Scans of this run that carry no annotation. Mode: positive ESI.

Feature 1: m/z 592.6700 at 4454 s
338.4066:100.0

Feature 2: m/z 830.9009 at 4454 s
814.0352:94.5; 813.0057:100.0; 796.0746:16.1; 562.7679:29.9

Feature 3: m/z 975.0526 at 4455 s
958.1760:100.0; 957.1658:69.0; 956.2118:17.4; 945.2511:2.6; 943.2860:3.1; 941.2417:2.9; 940.2284:82.6; 939.5958:17.7; 938.5569:3.3; 933.2046:2.7; 929.2231:4.4; 922.1946:22.5; 920.0682:26.8; 919.3248:11.0; 918.1484:3.6; 917.1752:5.1; 916.0493:3.5; 914.9429:3.9; 912.1877:5.3; 900.2294:3.0; 899.2079:2.7; 889.0795:2.6; 845.2649:3.2; 703.8655:12.8; 677.8326:11.0; 675.8176:25.4; 674.8204:2.9; 651.7996:7.8; 649.8203:4.2; 635.7742:2.9; 618.6912:3.1; 607.9153:3.5; 606.7336:6.2; 603.7130:3.4; 369.4050:5.0; 217.1557:6.6

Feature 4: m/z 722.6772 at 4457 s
632.7040:100.0; 622.3950:3.4; 604.6713:3.6; 576.6443:19.4; 534.0233:2.7; 495.4751:2.9; 494.8127:3.0; 449.3791:3.2; 429.9238:2.8; 420.3572:3.1; 393.6733:2.8; 354.3754:2.5; 352.3923:10.5; 344.3522:4.8; 338.3776:18.0; 291.2285:3.8; 243.1671:2.9; 234.2449:3.6; 207.2417:2.6; 203.1185:2.8; 184.0727:5.8; 134.9534:2.6

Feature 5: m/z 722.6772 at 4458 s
705.7520:11.7; 704.9299:7.6; 703.8947:4.6; 664.6976:1.1; 663.3219:1.1; 634.8574:1.6; 633.8037:1.1; 632.8475:38.5; 604.7091:1.4; 592.8668:2.4; 576.8480:6.9; 548.7129:1.1; 369.4260:100.0

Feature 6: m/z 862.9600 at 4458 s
862.9635:100.0; 844.9434:3.5; 843.9422:5.8; 774.8329:0.7; 760.8207:0.8; 746.8080:0.9; 704.7598:0.7; 619.6949:0.7; 606.6858:0.7; 605.6755:2.7; 604.6754:0.9; 596.6692:0.8; 591.6595:1.2; 590.6603:0.9; 577.6505:1.1; 550.6157:0.8; 549.6148:2.6; 548.6080:1.5; 534.5917:1.1; 352.3891:0.6; 282.3154:1.0; 203.1389:1.1; 171.1124:1.3; 124.1114:0.8

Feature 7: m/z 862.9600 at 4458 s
846.0392:47.6; 845.0830:93.7; 844.1191:100.0; 605.9893:12.3; 577.6957:14.3; 563.3735:11.3; 549.6902:12.5

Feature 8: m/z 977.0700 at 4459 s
960.1855:6.8; 959.2216:100.0; 958.2307:7.3; 942.1737:11.6; 941.1490:12.4; 924.2450:1.7; 923.2428:1.0; 922.0111:14.4; 921.0175:2.2; 920.0789:2.0; 705.9331:1.9; 703.8401:3.0; 691.8109:1.3; 677.8613:5.3; 675.7032:1.8; 605.7687:1.8; 592.8585:1.7; 577.6862:3.7; 563.7030:1.4

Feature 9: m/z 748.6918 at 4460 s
730.8214:8.3; 702.7896:8.9; 685.6687:5.0; 577.0360:4.0; 560.6253:4.5; 545.6220:4.1; 520.5809:12.5; 516.3110:5.3; 446.6705:4.7; 403.8730:4.8; 368.3781:5.4; 340.3876:4.3; 300.3250:7.9; 296.3298:6.3; 285.7061:4.6; 271.3227:6.6; 270.3140:5.5; 268.3000:7.1; 248.9906:5.1; 208.0745:4.7; 190.7767:4.6; 190.2216:4.5; 186.0771:5.6; 185.0760:13.7; 184.0727:100.0; 164.0140:5.1; 139.0221:5.2; 111.0054:4.7; 106.9073:4.5; 99.8738:5.0

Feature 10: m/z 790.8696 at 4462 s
774.9962:4.3; 773.9799:100.0; 773.0469:76.9; 772.0598:10.7; 755.9838:4.3; 745.1053:11.4; 732.0410:3.5; 666.9797:3.7; 618.7875:4.1; 606.7469:3.9; 605.6732:67.4; 592.8550:8.2; 591.0416:6.5; 552.7182:5.5; 535.6868:8.2; 534.7560:32.5; 521.7836:3.9; 356.4254:12.0

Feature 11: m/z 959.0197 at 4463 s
943.1185:35.1; 942.1520:17.6; 941.1707:7.4; 929.2173:1.5; 925.8904:3.5; 925.1405:100.0; 924.2634:6.8; 914.1077:1.4; 907.1211:12.0; 904.1852:2.1; 903.1846:1.0; 899.0792:1.8; 886.2419:3.3; 867.1830:1.4; 848.0702:1.1; 688.8180:1.1; 662.8760:1.1; 660.7428:3.3; 659.7910:1.2; 634.7996:1.5; 606.8420:1.9; 604.6639:1.8; 576.6081:1.1; 539.6743:1.2; 538.6904:3.0

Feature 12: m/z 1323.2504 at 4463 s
1307.3660:6.0; 1306.4413:18.0; 1305.6987:5.0; 1295.2393:3.1; 1294.3256:4.5; 1292.6232:3.1; 1288.3191:2.9; 1268.4814:6.6; 1267.3821:3.1; 1266.5298:12.2; 1264.3420:10.1; 1248.6255:3.1; 1208.2637:3.5; 1155.5619:2.5; 1108.5309:2.9; 972.1393:2.8; 765.8206:32.4; 764.8887:47.3; 763.8827:7.2; 762.8143:3.8; 739.6102:3.2; 738.8500:6.9; 737.7451:100.0; 736.7601:61.9; 736.1116:3.3; 723.7019:11.4; 722.8235:5.8; 721.8255:3.1; 720.9103:3.7; 711.7222:6.7; 711.0199:6.3; 709.7819:20.5; 708.7991:12.8; 695.8731:14.8; 694.6896:23.9; 682.7621:2.6

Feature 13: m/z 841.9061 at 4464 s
825.1378:4.5; 824.0093:100.0; 805.9819:4.5; 794.7495:2.9; 785.8872:9.8; 784.0353:3.4; 782.0272:5.1; 771.9948:6.9; 757.9666:7.3; 754.0288:4.0; 744.0388:5.6; 739.9757:2.9; 729.8728:9.1; 715.9043:10.0; 701.9176:5.3; 697.8986:3.4; 687.8860:10.0; 673.9608:7.5; 659.9406:6.6; 655.9380:3.6; 645.7217:5.7; 631.7864:6.7; 617.8532:7.0; 603.8511:8.0; 601.8386:4.6; 600.7678:3.3; 589.7957:7.7; 575.7780:5.2; 573.7919:3.5; 561.8075:6.1; 547.6758:8.0; 533.6899:6.8; 477.5817:5.1; 463.6788:3.7; 393.4775:4.5; 184.0139:7.2

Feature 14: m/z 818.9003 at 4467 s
802.0333:70.1; 801.0468:100.0; 773.0829:6.0; 590.8693:8.2; 562.7753:22.0; 534.7665:10.7; 506.6772:7.5; 356.3996:19.1

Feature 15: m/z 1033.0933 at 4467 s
976.8601:36.7; 929.1775:12.3; 874.9542:35.1; 796.1479:13.7; 511.9050:12.3; 495.5252:11.8; 452.0391:12.2; 429.7233:12.8; 422.4005:12.1; 330.7170:13.0; 306.1503:11.3; 250.0710:12.6; 220.1320:27.7; 204.1001:42.7; 202.1202:14.4; 184.0729:100.0; 178.8752:11.8; 148.8610:11.3; 113.8485:14.1; 97.9953:11.7

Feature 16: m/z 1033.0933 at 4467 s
1016.1932:53.5; 1015.2247:100.0; 1005.2125:7.1; 1003.4263:5.1; 999.8765:59.2; 998.3408:30.0; 997.6287:12.7; 996.3083:4.8; 983.9344:17.1; 980.2640:10.3; 977.9471:15.3; 976.9840:99.1; 975.0990:7.4; 973.3452:14.8; 970.2213:24.7; 963.1949:11.2; 962.2163:8.9; 958.1648:5.8; 935.1587:6.8; 911.2776:5.8; 836.0221:6.7; 822.1306:4.6; 794.9270:6.7; 776.1744:6.6; 732.0503:4.6; 710.8906:5.1; 696.8496:7.5; 655.0090:4.8; 627.0695:4.5; 584.5567:5.3; 569.7505:4.8; 556.5231:4.6; 471.4766:4.6; 457.7380:5.2; 359.3010:5.8; 220.1934:5.4

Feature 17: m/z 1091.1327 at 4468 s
1034.9420:54.1; 1033.9464:4.4; 978.8813:100.0; 977.8839:14.7; 955.8466:1.7; 922.8187:7.5; 879.1518:1.5; 772.6218:1.3; 679.1861:1.5; 633.7312:1.6; 629.5208:8.5; 628.5560:1.5; 547.8951:1.5; 517.3995:2.4; 502.4062:1.6; 477.7338:1.4; 412.8941:1.5; 406.9566:1.2; 318.6986:1.5; 298.2546:1.5; 245.9821:1.9; 150.0564:1.3; 131.0697:8.7; 124.1198:1.5; 123.0791:1.5; 113.0591:4.1; 111.1174:2.2; 109.1010:2.2; 95.0852:2.0

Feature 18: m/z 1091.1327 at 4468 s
1074.1519:1.4; 1073.2198:7.1; 1072.3007:1.1; 1036.8864:1.2; 1036.0768:3.1; 1035.1078:100.0; 1034.2450:7.6; 979.0190:11.0; 978.0392:1.2; 629.7073:2.1

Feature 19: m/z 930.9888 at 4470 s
914.9933:2.0; 914.1127:100.0; 913.3937:11.0; 912.0803:1.2; 896.0918:4.7; 878.0460:1.3; 818.0620:1.1; 631.6978:2.5; 629.6590:1.5; 605.6788:1.0; 603.6611:1.2; 594.7509:4.5; 575.7501:1.1

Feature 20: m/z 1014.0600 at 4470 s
996.0781:39.8; 957.9276:100.0; 921.6624:20.7; 779.5400:24.2; 648.4511:24.3; 408.9023:21.7; 355.3692:19.1; 333.9120:19.3; 277.7458:21.7; 230.9776:19.6; 210.1057:20.5; 173.8089:20.8; 170.8326:24.0; 146.8972:21.1; 129.8641:21.5; 123.1164:28.4; 119.9526:21.4

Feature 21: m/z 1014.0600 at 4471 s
997.2471:13.2; 996.2217:100.0; 995.2042:8.0; 986.3870:2.9; 982.3092:3.4; 980.3511:4.3; 979.3242:2.7; 978.2462:17.4; 972.3356:3.9; 969.3291:2.1; 968.5802:5.0; 960.1237:3.4; 958.1019:38.9; 957.3071:7.9; 956.2736:5.2; 954.1842:5.4; 952.4602:2.7; 944.1997:2.2; 942.2924:3.7; 940.3198:3.4; 937.8665:3.9; 926.3027:3.0; 925.2710:2.1; 912.2438:2.4; 898.4768:1.9; 859.0852:1.8; 797.8381:2.3; 762.1615:2.1; 746.7550:3.1; 729.9388:2.4; 718.1112:3.0; 714.6842:2.5; 702.4005:2.0; 688.7881:2.5; 562.9280:1.8; 403.4644:1.7

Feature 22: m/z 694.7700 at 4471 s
676.9889:13.6; 676.0193:100.0

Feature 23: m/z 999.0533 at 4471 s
982.0392:77.5; 928.7591:49.8; 782.2345:66.5; 777.4467:47.6; 775.4922:48.7; 747.5149:69.2; 723.8603:48.7; 643.7628:45.4; 583.6582:48.0; 517.3073:42.9; 331.7606:51.3; 319.8511:51.0; 243.1742:100.0; 224.9708:46.4; 224.1979:41.9; 123.1164:99.1; 121.0618:44.8; 109.1009:63.1; 102.0962:41.7; 95.1210:52.5; 95.0851:65.2; 95.0374:42.7

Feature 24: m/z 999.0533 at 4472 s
984.0378:2.8; 983.2164:18.2; 982.2449:100.0; 972.4594:3.9; 970.9285:1.6; 968.1482:7.6; 965.2103:3.9; 964.2885:13.2; 958.3451:1.7; 956.0300:2.1; 954.2573:2.2; 953.2808:3.9; 945.1128:2.7; 944.0520:13.4; 942.2744:5.2; 940.1953:9.8; 930.0175:2.7; 926.2018:4.6; 912.1980:2.1; 902.3326:1.7; 898.2382:2.1; 888.0851:1.7; 872.9833:1.9; 842.1406:1.9; 756.0398:2.1; 747.8302:3.0; 743.9712:1.7; 734.1337:1.9; 729.0345:2.2; 675.8123:1.7; 669.6115:2.1; 648.9269:2.0; 324.3841:2.0; 313.3384:2.2; 285.0932:2.4; 243.2060:2.6

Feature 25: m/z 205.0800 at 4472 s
190.2266:8.8; 188.0337:28.4; 187.1666:30.3; 164.0283:5.2; 163.1080:23.6; 161.1476:10.1; 149.0894:100.0; 146.0139:2.0; 145.1411:6.1; 134.0132:2.7; 133.0500:5.4; 121.1216:9.3; 113.1519:2.1; 105.0491:22.7; 101.1025:3.8; 95.1034:9.1

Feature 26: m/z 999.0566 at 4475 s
982.0995:12.5; 981.1685:100.0; 979.7524:1.9; 971.1613:1.7; 969.2323:4.0; 967.2629:3.6; 964.0769:3.0; 963.1948:14.1; 957.3156:2.8; 955.2444:2.1; 953.2900:4.5; 943.1642:13.8; 941.2744:4.6; 940.3633:2.7; 939.2626:6.5; 926.1245:1.6; 925.2338:3.6; 923.2542:2.4; 909.1010:1.9; 899.1135:1.9; 829.7758:1.8; 770.8125:2.8; 747.6812:1.6; 746.8115:2.6; 746.0713:1.8; 744.9562:1.6; 714.9586:1.8; 690.8296:1.8; 674.9266:1.5

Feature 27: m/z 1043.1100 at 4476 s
1026.1193:47.5; 1025.1881:100.0; 1015.3472:3.7; 1013.3361:3.2; 1008.2159:9.7; 1007.1534:9.3; 998.4619:5.1; 997.4124:4.0; 996.3495:16.6; 995.6730:4.4; 988.0891:2.9; 987.1328:19.9; 986.1631:4.4; 985.1216:5.2; 983.2561:3.2; 931.1102:2.6; 797.5548:3.2; 790.8604:3.3; 789.8834:3.2; 787.7662:2.9; 773.3651:3.1; 771.9189:13.8; 769.7344:6.2; 745.6439:9.4; 743.9088:24.8; 741.9528:4.2; 717.7302:16.6; 715.8466:25.9; 687.8057:28.2; 685.8121:2.5; 657.7598:6.4; 631.7128:4.4; 629.7615:8.8; 603.5901:5.9; 577.6329:2.7; 575.6428:8.1

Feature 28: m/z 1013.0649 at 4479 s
996.2128:18.6; 995.2472:100.0; 994.1910:3.1; 985.3291:2.4; 983.4010:2.6; 981.3242:4.0; 980.2965:2.0; 979.1948:2.1; 978.2761:13.5; 977.1085:7.6; 971.4390:3.2; 970.8066:1.9; 968.8905:2.8; 967.2898:4.4; 966.3630:2.7; 965.2701:1.5; 960.1682:2.5; 959.2946:1.7; 957.1978:44.8; 956.1191:4.7; 955.1621:4.5; 954.1495:1.8; 953.2258:5.3; 952.2010:1.8; 939.2844:3.5; 911.1740:1.7; 909.4447:1.9; 870.2245:1.6; 760.9451:2.0; 746.9639:2.3; 744.9143:1.6; 713.8842:1.9; 688.9053:1.8; 687.8848:2.6; 676.8739:2.2; 629.6058:2.9

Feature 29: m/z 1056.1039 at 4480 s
1040.1951:30.2; 1039.2549:100.0; 1029.4520:2.5; 1027.0632:3.5; 1025.3145:3.7; 1023.1445:2.4; 1022.3271:5.9; 1021.3048:4.7; 1011.3064:3.7; 1009.7839:3.5; 1001.1779:42.3; 1000.2341:9.3; 999.1450:5.4; 998.1920:2.1; 997.1748:9.1; 983.2045:6.2; 969.2540:2.3; 959.3282:2.2; 957.2899:2.9; 847.0135:2.5; 845.6237:3.9; 805.7675:4.1; 804.1300:4.3; 773.0308:3.5; 763.0225:2.2; 757.8574:8.3; 732.8926:2.5; 729.9124:3.1; 717.0297:2.2; 716.0996:2.9; 701.8752:4.8; 687.7341:4.8; 659.8198:4.1; 618.8126:2.7; 603.6083:3.7; 493.6013:5.7

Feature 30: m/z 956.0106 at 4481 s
939.0870:15.3; 938.1549:100.0; 937.2502:29.4; 928.1750:1.6; 927.2297:2.1; 926.1630:1.6; 925.3096:1.8; 924.1957:6.1; 921.2467:1.5; 920.1112:16.4; 919.1780:1.8; 914.1978:5.8; 913.1759:2.8; 912.1068:2.0; 911.1279:1.6; 906.1721:4.6; 900.1613:6.8; 899.3030:2.2; 898.1235:13.5; 897.1571:4.0; 896.1667:6.2; 895.1927:2.3; 882.1293:2.4; 880.0699:3.0; 872.0786:1.9; 858.0562:2.3; 856.1517:2.3; 855.0962:1.5; 830.0581:1.6; 699.8033:1.9; 674.6849:6.7; 673.7172:16.5; 656.8083:2.2; 632.7851:2.1; 629.7440:1.5; 521.6792:1.8

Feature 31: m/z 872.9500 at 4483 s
856.0551:98.2; 855.0273:100.0; 843.0894:3.9; 838.0331:13.7; 837.0129:7.7; 831.1509:3.5; 817.1381:3.9; 816.0101:5.1; 815.0582:5.4; 812.9668:3.7; 799.0149:3.5; 775.0554:16.3; 687.7465:22.7; 636.8168:41.0; 632.8254:3.7; 622.9081:3.9; 620.8182:3.3; 604.7462:4.6; 603.7015:10.0; 601.7397:6.6; 599.7532:4.5; 588.6923:5.4; 577.6273:4.9; 576.8014:3.5; 575.7119:7.4; 573.6663:9.2; 566.7295:3.3; 564.7638:3.6; 549.6711:5.1; 548.7303:4.0; 532.6181:3.5; 184.0300:6.7

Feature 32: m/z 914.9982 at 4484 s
899.0988:2.3; 898.1395:48.2; 897.1594:100.0; 896.1908:17.6; 883.2455:6.4; 882.2429:2.6; 880.1322:23.6; 879.1671:10.8; 878.3788:2.8; 873.2021:7.2; 872.1741:4.0; 865.0953:3.8; 859.1506:7.6; 858.0828:6.7; 857.0752:21.6; 856.0443:3.7; 855.0883:6.4; 854.4056:4.0; 831.1453:6.5; 817.0243:7.3; 789.0596:3.8; 775.0552:4.2; 733.0485:2.6; 690.9377:2.4; 678.9482:2.7; 662.8194:2.9; 648.8229:3.4; 646.8680:3.2; 630.8004:2.8; 620.7933:2.9; 592.7706:3.3; 591.7450:3.4; 590.7885:3.9; 578.7835:3.5; 575.7952:2.4; 574.8138:3.1

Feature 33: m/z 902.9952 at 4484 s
886.1755:59.2; 885.2479:36.7; 884.2190:16.1; 873.2137:1.8; 868.0966:6.0; 867.0051:2.6; 861.1031:1.6; 845.1498:4.3; 844.1411:2.0; 842.8531:3.3; 666.9181:15.7; 665.9814:5.2; 664.9722:1.7; 650.9213:5.2; 647.9564:3.0; 646.9451:2.6; 631.7499:2.9; 629.7484:7.4; 605.6880:7.6; 604.8109:4.1; 603.6960:100.0; 602.6786:2.9; 601.6663:5.8; 595.7083:2.3; 594.7858:9.6; 591.8109:1.8; 590.7715:6.0; 589.7874:3.1; 580.8458:1.6; 579.7734:5.3; 578.8392:2.7; 577.6619:9.2; 576.7516:3.0; 575.7898:4.8; 547.7681:2.6

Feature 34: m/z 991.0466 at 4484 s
913.1249:21.4; 897.0677:20.5; 853.1714:20.9; 723.5629:19.5; 664.9617:16.2; 658.8524:20.0; 654.0223:15.9; 492.8843:20.1; 427.4502:17.6; 371.2894:17.2; 361.2761:17.3; 279.9088:20.0; 229.8900:17.4; 216.8265:16.8; 191.1060:100.0; 149.0586:31.0; 121.1014:34.5; 106.9079:28.6; 98.0166:17.5

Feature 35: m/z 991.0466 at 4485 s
982.5037:4.2; 975.1095:4.8; 974.1770:15.8; 973.2024:100.0; 972.2134:6.2; 959.0233:4.6; 956.2336:11.6; 940.2113:4.4; 938.2430:12.8; 936.1145:12.6; 935.1038:14.6; 934.3220:10.2; 932.7485:8.1; 931.0778:5.8; 928.2496:8.6; 926.3660:13.8; 921.2822:5.1; 919.1725:4.5; 902.9803:4.3; 894.1980:4.2; 879.0226:5.3; 867.2058:4.7; 850.9115:5.0; 719.8713:6.0; 717.8635:8.3; 709.7432:5.0; 691.8853:18.0; 690.8669:9.2; 689.8716:14.6; 634.9038:4.2; 623.7484:6.1; 620.8434:42.5; 605.6548:6.2; 578.4723:4.8; 570.8495:4.3; 373.2714:4.3

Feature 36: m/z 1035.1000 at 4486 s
1018.3058:11.2; 1017.2008:100.0; 1002.0441:11.4; 1001.2595:11.7; 1000.2322:7.0; 999.3965:4.2; 992.0576:3.5; 986.1255:5.4; 982.2847:3.4; 980.1450:5.0; 979.1138:62.9; 978.1378:8.5; 977.2036:4.0; 975.1504:7.2; 972.3674:2.6; 970.5712:2.6; 967.2151:2.9; 961.1190:3.2; 952.3582:3.0; 951.2457:4.7; 949.3927:2.5; 937.2620:3.3; 922.4688:8.2; 909.2262:4.5; 907.9652:4.0; 904.2953:3.8; 894.4806:2.5; 839.2952:2.6; 792.9272:2.6; 783.0018:4.5; 767.0074:2.9; 696.8130:2.4; 667.4661:3.1; 665.8406:19.9; 664.9529:18.7; 474.5136:4.1

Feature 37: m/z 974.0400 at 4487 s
956.0551:87.4; 955.0226:100.0; 693.8799:56.9; 665.7244:68.7; 661.7288:60.8; 635.7513:63.7; 560.0789:56.3; 538.6007:73.3; 513.3512:75.1; 475.0476:61.2; 317.6783:66.0; 300.3254:67.7; 217.1220:78.1; 125.1319:82.9; 123.1169:75.2; 110.0989:66.6

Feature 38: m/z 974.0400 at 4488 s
958.1946:1.8; 957.1686:100.0; 956.2197:12.1; 955.2012:4.6; 939.2433:13.6; 938.4471:2.5; 921.0583:2.2; 918.1628:1.3; 917.3707:1.2; 916.1255:1.2; 899.7661:1.3; 861.2057:1.3; 860.1658:2.4; 606.8062:1.1; 538.8321:1.0; 353.1966:1.1

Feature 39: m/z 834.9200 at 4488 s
834.9267:100.0; 816.9150:3.9; 815.9073:1.9; 358.3937:1.5; 357.3909:5.3; 356.3880:4.2; 353.3970:1.0; 352.3919:0.9; 339.3811:0.6; 330.3628:0.9; 329.3599:4.4; 328.3563:4.2; 325.3647:1.2; 324.3609:0.9; 302.3314:2.2; 301.3287:10.9; 300.3251:12.8; 298.3381:0.5; 297.3336:2.7; 296.3299:2.7; 283.3174:1.0; 282.3144:1.5; 274.3008:0.6; 273.2972:3.8; 272.2941:5.2; 269.3018:0.7; 268.2995:1.1

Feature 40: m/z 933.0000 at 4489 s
916.8871:4.0; 916.1608:100.0; 915.1793:12.7; 914.1353:3.9; 898.1024:6.2; 897.0005:1.2; 880.1862:2.2; 875.1285:1.2; 870.2369:1.4; 659.7563:2.4; 647.9077:1.2; 646.8297:1.0; 633.8205:7.2; 632.8138:3.5; 631.7666:5.6; 607.8283:1.4; 606.7405:1.2; 605.7168:3.4; 603.7303:1.3; 590.7896:1.9; 578.8104:1.4; 577.8145:1.8; 576.8494:2.0; 575.8287:1.0; 259.3116:3.3; 201.1315:5.2

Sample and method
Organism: Homo sapiens
MS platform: LTQ Orbitrap Velos
Time: 0 h
Treatment: mock infection
Method: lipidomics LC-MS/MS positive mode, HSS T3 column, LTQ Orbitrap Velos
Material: primary human airway epithelial cells
Data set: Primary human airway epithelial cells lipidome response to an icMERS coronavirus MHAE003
